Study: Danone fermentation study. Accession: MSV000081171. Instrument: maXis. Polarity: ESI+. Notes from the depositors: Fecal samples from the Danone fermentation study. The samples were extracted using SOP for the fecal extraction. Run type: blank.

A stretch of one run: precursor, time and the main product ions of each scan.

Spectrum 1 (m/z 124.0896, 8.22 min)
80.0484	3
116.9661	2
124.0875	100

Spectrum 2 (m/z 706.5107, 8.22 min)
115.0739	11
117.0899	45
157.1193	9
159.1369	8
175.1365	11
176.1362	16
204.1507	7
233.1751	31
337.1132	13
365.0673	8
365.1347	100
366.1420	41
534.5165	8
703.6349	12

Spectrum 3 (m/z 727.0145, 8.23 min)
81.0295	40
87.0447	38
117.0933	100
118.0937	83
175.1308	71
184.8925	47
233.1735	88
302.2120	37
331.2201	59
337.1095	38
365.1352	53
389.2503	48
407.2971	41
717.5087	44

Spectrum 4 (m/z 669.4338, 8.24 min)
87.0446	22
88.0485	8
200.0823	9
203.1232	11
243.1472	6
244.1687	8
337.1048	7
365.1450	20
366.1398	11
533.0102	7
666.9521	21
667.4468	24
667.9156	6
669.4289	100

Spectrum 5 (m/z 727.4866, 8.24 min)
81.0307	24
99.0814	52
115.0768	28
117.0915	25
157.1026	32
157.1258	33
175.1327	100
215.1471	48
233.1699	28
337.1042	32
366.1372	26
724.5394	24
724.9975	33
725.5026	37

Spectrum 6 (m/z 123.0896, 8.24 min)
79.0572	11
83.0481	5
118.9481	7
123.0913	100

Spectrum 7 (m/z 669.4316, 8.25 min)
87.0444	23
145.0930	5
203.1278	4
258.1431	4
337.1088	8
359.0633	4
386.7759	4
651.0093	4
651.6563	6
666.4333	5
666.7615	4
666.9475	18
667.4519	26
669.4303	100

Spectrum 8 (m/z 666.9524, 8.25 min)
87.0438	81
117.0930	39
171.0167	24
200.1220	62
258.1616	34
284.7614	25
311.2975	21
312.1557	19
341.1883	22
496.2747	20
540.4012	24
646.4328	34
664.4741	49
666.9517	100

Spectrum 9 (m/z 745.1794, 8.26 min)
81.0300	13
175.1354	16
215.1491	20
306.1166	12
308.2921	11
365.1075	13
553.8563	13
670.4576	14
735.4791	13
737.8455	12
742.8873	13
743.1943	18
743.5231	22
745.1788	100

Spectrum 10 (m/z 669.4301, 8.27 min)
81.0311	4
87.0443	27
99.0779	3
203.1239	3
229.1461	4
258.1661	4
287.1837	4
337.1035	5
365.1373	2
646.4285	3
646.9341	4
666.9478	16
667.4567	24
669.4323	100

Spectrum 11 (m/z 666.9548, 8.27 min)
81.0312	18
87.0439	100
88.0481	15
100.0851	11
145.0848	15
203.1279	27
229.1656	16
241.8359	13
298.2202	15
337.1031	22
646.4280	26
664.4859	27
664.9801	34
666.9504	65

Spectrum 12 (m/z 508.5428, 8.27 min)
116.1044	3
141.0723	4
190.1191	4
220.0805	3
256.2310	6
256.2682	13
257.2701	6
284.2967	8
333.9332	3
373.7171	4
445.9915	4
457.8528	3
506.3394	5
508.5451	100

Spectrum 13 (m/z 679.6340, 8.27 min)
175.1372	3
337.1028	43
338.1075	10
339.1060	3
364.3561	4
365.1362	100
366.1374	20
381.3883	4
397.3824	3
661.5988	3
661.6431	3
662.6297	3
677.4072	5
679.6428	5

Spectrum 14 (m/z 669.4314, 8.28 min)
81.0296	3
87.0436	26
88.0462	2
200.1222	11
203.1257	3
229.1397	6
258.1630	3
263.1737	2
417.2465	2
617.4108	2
666.8509	2
666.9553	34
667.4562	21
669.4318	100

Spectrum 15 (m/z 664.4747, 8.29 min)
87.0441	100
197.0020	7
203.1254	12
229.1429	19
284.7095	13
299.0941	8
337.0991	10
338.1086	8
417.2479	8
475.2870	11
503.3867	7
638.1058	8
661.9720	9
664.4820	35

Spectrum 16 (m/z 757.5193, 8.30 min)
117.0881	13
121.1045	6
157.1083	7
184.0720	15
216.1534	6
233.1772	7
337.1092	8
365.1347	69
366.1381	27
669.9559	6
755.0424	23
755.4720	9
755.5439	30
757.5184	100

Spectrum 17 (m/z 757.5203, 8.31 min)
117.0924	6
175.1312	4
184.0733	4
186.1264	7
215.1510	6
337.1064	8
365.1000	5
365.1401	38
366.1434	6
429.2826	5
503.3018	4
755.0408	16
755.5511	17
757.5200	100

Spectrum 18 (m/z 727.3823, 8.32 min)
87.0437	7
115.0731	5
117.0930	8
175.1298	6
186.1214	10
215.1459	6
337.0549	6
337.1056	100
338.1075	17
339.1118	6
339.2973	5
359.7645	4
413.2672	5
550.6704	5

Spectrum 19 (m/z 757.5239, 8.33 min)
117.0906	5
175.1292	4
186.1201	3
233.1739	4
244.1652	4
313.2051	2
331.2159	3
365.1333	16
366.1371	3
746.5317	3
755.0418	13
755.5466	9
755.6271	3
757.5197	100

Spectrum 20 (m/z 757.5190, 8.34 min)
81.0315	3
117.0913	5
175.1304	7
184.0782	3
186.1228	4
215.1445	3
273.1898	3
313.1938	4
365.1351	5
366.1368	3
747.0392	3
755.0388	13
755.5447	18
757.5224	100

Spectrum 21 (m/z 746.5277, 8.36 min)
81.0306	31
87.0437	15
117.0907	100
118.0956	14
175.1337	50
186.1223	31
215.1454	44
233.1758	12
244.1675	22
245.1676	10
273.1911	33
467.3092	15
744.4887	17
744.8455	70

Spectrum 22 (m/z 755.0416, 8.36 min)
117.0905	81
175.1338	40
186.1232	34
215.1462	35
233.1702	22
244.1650	19
271.2185	18
291.2177	18
302.2089	32
332.2079	26
365.1316	56
746.5347	34
753.3077	19
755.0419	100

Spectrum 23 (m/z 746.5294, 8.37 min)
117.0918	100
118.0961	16
175.1336	50
186.1248	12
215.1457	33
233.1741	18
244.1669	26
255.1555	15
273.1889	30
621.4222	15
737.5038	26
743.8761	12
744.4967	26
744.8414	65

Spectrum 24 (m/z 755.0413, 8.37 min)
81.0308	11
99.0787	14
117.0893	41
175.1355	26
184.0778	13
233.1750	15
273.1899	12
291.2167	27
337.1055	15
505.3423	18
563.3798	11
622.4232	10
753.0729	22
755.0446	100

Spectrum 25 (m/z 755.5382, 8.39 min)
117.0900	100
175.1340	25
186.1196	19
216.1514	15
244.1675	35
302.2003	25
311.2219	16
313.2036	21
365.1377	30
389.2357	15
746.5393	16
748.0503	14
753.0598	16
755.5435	56

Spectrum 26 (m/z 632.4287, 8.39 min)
99.0791	5
117.0908	5
157.1261	6
206.1384	10
223.0623	5
233.1749	6
315.1945	10
337.0982	10
563.4022	5
588.3868	7
621.9521	5
629.9594	17
630.4536	10
632.4329	100

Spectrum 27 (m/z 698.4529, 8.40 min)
81.0303	4
87.0436	27
229.1453	5
233.1714	4
258.1693	4
337.1089	5
457.2702	4
523.5348	5
524.5206	5
530.3571	4
533.3293	4
695.9792	43
696.4782	39
698.4528	100

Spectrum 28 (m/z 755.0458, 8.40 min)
117.0916	53
175.1339	35
273.1955	22
337.1068	27
365.1362	37
389.1878	34
429.2779	22
531.9079	27
563.3960	27
603.4127	32
677.4368	26
679.4308	25
751.2026	24
755.0403	100

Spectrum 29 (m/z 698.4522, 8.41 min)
81.0295	4
87.0437	24
101.0982	4
200.1227	4
203.1314	3
229.1390	3
287.1831	2
337.1045	4
341.1908	3
675.9500	2
695.9708	34
696.3376	2
696.4782	35
698.4520	100

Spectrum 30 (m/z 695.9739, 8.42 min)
87.0438	68
175.1339	10
200.1188	11
203.1263	9
229.1374	9
287.1794	10
337.1006	10
343.2023	12
522.5313	20
675.4468	16
692.4578	10
693.4869	26
693.9978	22
695.9734	100

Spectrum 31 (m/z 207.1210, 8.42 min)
83.0613	3
84.0461	4
123.0414	3
124.0858	8
129.0669	4
148.0869	19
149.0901	8
150.0795	6
163.1415	2
165.1156	45
166.0973	12
167.1015	2
188.0728	2
207.1246	100

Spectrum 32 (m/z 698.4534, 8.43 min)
87.0429	17
88.0463	2
145.0874	3
203.1278	3
229.1412	4
258.1614	3
316.2027	4
337.1070	3
523.5282	2
675.4459	2
676.4783	2
695.9771	29
696.4764	26
698.4522	100

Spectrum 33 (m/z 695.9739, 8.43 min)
87.0442	100
88.0450	10
117.0899	22
183.0660	9
200.1163	14
203.1249	25
279.1769	12
371.2412	10
675.4538	23
675.9538	13
693.4404	10
693.4837	21
693.9851	16
695.9790	80

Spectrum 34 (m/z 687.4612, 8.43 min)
87.0440	100
145.0826	25
200.1182	15
203.1259	15
229.1410	14
233.1778	11
261.1666	12
262.1718	13
291.2133	14
316.2022	10
372.2715	12
533.3263	12
684.4546	10
685.4313	12

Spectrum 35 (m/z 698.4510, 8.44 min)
87.0444	20
200.1258	6
203.1280	6
229.1423	4
258.1694	5
287.1828	2
316.1997	2
337.1040	2
649.4337	2
675.9529	2
695.9746	30
696.4747	21
696.6315	2
698.4526	100

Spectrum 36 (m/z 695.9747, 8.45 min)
81.0334	9
87.0438	100
117.0907	13
203.1308	10
229.1016	8
229.1419	23
233.1712	8
522.5176	11
523.5314	12
675.4414	20
675.9487	8
693.4875	28
693.9926	18
695.9713	99

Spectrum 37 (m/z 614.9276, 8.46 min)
81.0299	28
99.0805	41
157.1221	52
175.1267	25
206.1337	37
293.2076	31
337.1041	97
611.3858	63
611.6404	25
611.8989	100
612.3889	64
612.4274	33
613.3820	37
614.9345	66

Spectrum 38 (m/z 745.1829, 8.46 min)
115.0761	24
117.0898	24
157.0997	15
186.1213	18
331.2017	13
337.1012	11
496.8345	14
737.5019	18
742.4916	17
743.0067	14
743.2021	17
743.4472	11
743.5287	40
745.1755	100

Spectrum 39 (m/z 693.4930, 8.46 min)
81.0337	21
87.0429	100
200.1170	24
229.1404	19
258.1653	23
313.1970	13
337.1071	27
365.1293	13
522.5242	18
523.5504	16
631.3989	15
675.4591	20
691.4614	53
693.4945	17

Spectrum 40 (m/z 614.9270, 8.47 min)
87.0425	27
99.0819	28
117.0942	46
157.1211	56
175.1375	24
184.8908	28
206.1395	34
235.1592	28
291.2112	21
337.0971	42
611.4003	32
611.8879	66
612.4073	100
612.5074	25

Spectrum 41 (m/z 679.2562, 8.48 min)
87.0437	11
108.0854	4
115.0726	3
117.0919	11
175.1342	9
280.8675	3
337.1068	52
338.1082	14
365.1350	100
366.1401	32
367.1431	3
631.4088	3
675.9519	4
677.4113	7

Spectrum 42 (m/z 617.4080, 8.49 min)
99.0818	12
157.1250	6
206.1412	6
235.1610	10
279.1789	5
337.0994	8
574.3687	6
590.5283	5
594.9016	5
613.9701	5
614.9390	17
615.4308	12
615.5753	6
617.4130	100

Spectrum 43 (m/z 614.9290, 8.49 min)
157.1246	93
175.1135	44
206.1372	51
215.2457	49
252.8739	66
265.1640	38
337.1055	83
375.0976	38
428.2782	44
590.7260	38
611.8951	100
612.3931	82
612.9214	50
614.9197	84

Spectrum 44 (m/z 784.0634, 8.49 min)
117.0921	59
175.1326	30
184.0690	32
186.1258	21
233.1751	34
273.1921	42
274.1940	22
365.1338	28
389.2628	34
678.4379	23
698.4538	40
738.5004	28
764.0484	22
784.0661	100

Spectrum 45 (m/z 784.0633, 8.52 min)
117.0897	39
148.0030	24
175.1364	23
184.0758	25
186.1221	18
215.1584	16
233.1729	17
273.1877	18
337.1006	19
429.2885	20
764.3262	16
769.8644	14
781.6168	21
784.0712	100

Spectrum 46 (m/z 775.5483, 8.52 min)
99.0775	15
117.0913	100
118.0955	14
175.1333	65
176.1396	11
186.1234	52
215.1425	11
233.1741	36
244.1693	29
273.1821	11
291.2179	20
337.1054	18
429.2863	9
445.2700	13

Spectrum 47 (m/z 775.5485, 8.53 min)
81.0313	28
99.0792	11
115.0744	24
117.0911	100
157.1031	11
175.1328	54
186.1234	35
215.1457	23
216.1539	13
233.1731	33
244.1651	30
273.1859	20
302.2087	12
331.2288	20

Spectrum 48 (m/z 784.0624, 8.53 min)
117.0915	32
175.1308	24
184.0745	12
186.1252	23
215.1404	13
233.1773	15
273.1896	15
337.0952	13
447.2785	11
505.3399	17
775.5416	14
780.5383	13
781.5740	15
784.0616	100

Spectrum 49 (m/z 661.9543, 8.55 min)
99.0812	4
117.0926	5
157.1272	15
206.1379	13
314.2127	5
322.7328	4
337.1036	7
380.3365	6
527.3566	5
658.9598	7
659.4825	11
659.9697	5
660.4403	8
661.9525	100

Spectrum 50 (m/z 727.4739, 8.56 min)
87.0430	20
101.0990	3
117.0907	6
137.1055	5
175.1352	5
200.1204	7
203.1264	4
229.1422	4
233.1732	5
337.1011	4
505.3420	3
724.9915	44
725.4964	31
727.4723	100

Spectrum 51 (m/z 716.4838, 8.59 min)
81.0311	9
87.0443	100
99.0823	6
117.0894	21
184.0733	6
197.1131	7
200.1213	35
203.1264	15
229.1435	21
261.1739	7
314.2409	7
473.2764	6
475.2902	6
712.4861	5

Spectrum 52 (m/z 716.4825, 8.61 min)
87.0441	100
117.0927	17
121.0324	14
184.0866	11
200.1222	28
203.1286	20
204.1207	11
229.1449	19
233.1738	10
247.1355	14
261.1633	14
287.1697	11
291.1192	12
337.1081	16

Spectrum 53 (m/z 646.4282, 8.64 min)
99.0818	7
157.1267	9
177.1192	13
206.1390	10
215.1650	8
235.1540	4
264.1943	4
337.1033	79
365.1292	6
499.6795	4
543.3671	4
643.9554	20
644.4663	11
646.4265	100

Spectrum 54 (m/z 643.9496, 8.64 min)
117.0924	38
119.9364	40
120.1164	15
157.1202	24
235.1721	15
337.1147	23
338.1119	20
389.2713	27
623.3994	24
623.9352	23
640.4034	46
640.9146	100
641.4282	50
643.9454	27

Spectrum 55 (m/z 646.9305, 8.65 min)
99.0788	3
137.1131	2
204.1508	2
264.2654	2
302.0961	2
309.0486	2
337.1044	100
338.0976	5
351.2401	3
632.6225	3
643.9698	4
644.4590	8
644.9568	7
646.9285	26

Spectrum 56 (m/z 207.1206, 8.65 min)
83.0612	7
84.0453	2
124.0884	14
125.0655	3
125.0881	3
127.0759	2
133.0936	2
146.0605	2
147.0256	2
148.0868	29
165.1130	70
166.0580	2
166.0979	18
207.1237	100

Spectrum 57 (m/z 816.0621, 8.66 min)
87.0452	8
108.0836	9
117.0913	12
175.1293	11
244.1617	8
337.1080	16
496.3281	8
621.4167	8
679.4646	7
813.1010	9
813.5867	16
814.0853	15
814.5558	10
816.0606	100

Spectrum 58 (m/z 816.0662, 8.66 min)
117.0906	26
175.1351	8
186.1226	5
233.1747	7
244.1685	6
325.2162	6
337.1049	16
365.1375	6
505.3365	8
737.5011	6
813.0818	35
813.5888	38
814.0931	15
816.0621	100

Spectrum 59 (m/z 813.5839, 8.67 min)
87.0416	20
117.0935	100
175.1312	35
233.1774	42
273.1839	31
315.8990	26
337.1039	75
437.2777	22
448.2996	24
505.3385	23
525.3606	27
727.9975	22
737.5063	23
795.5563	20

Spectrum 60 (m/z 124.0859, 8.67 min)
83.0614	2
112.1391	3
116.9705	2
124.0862	100
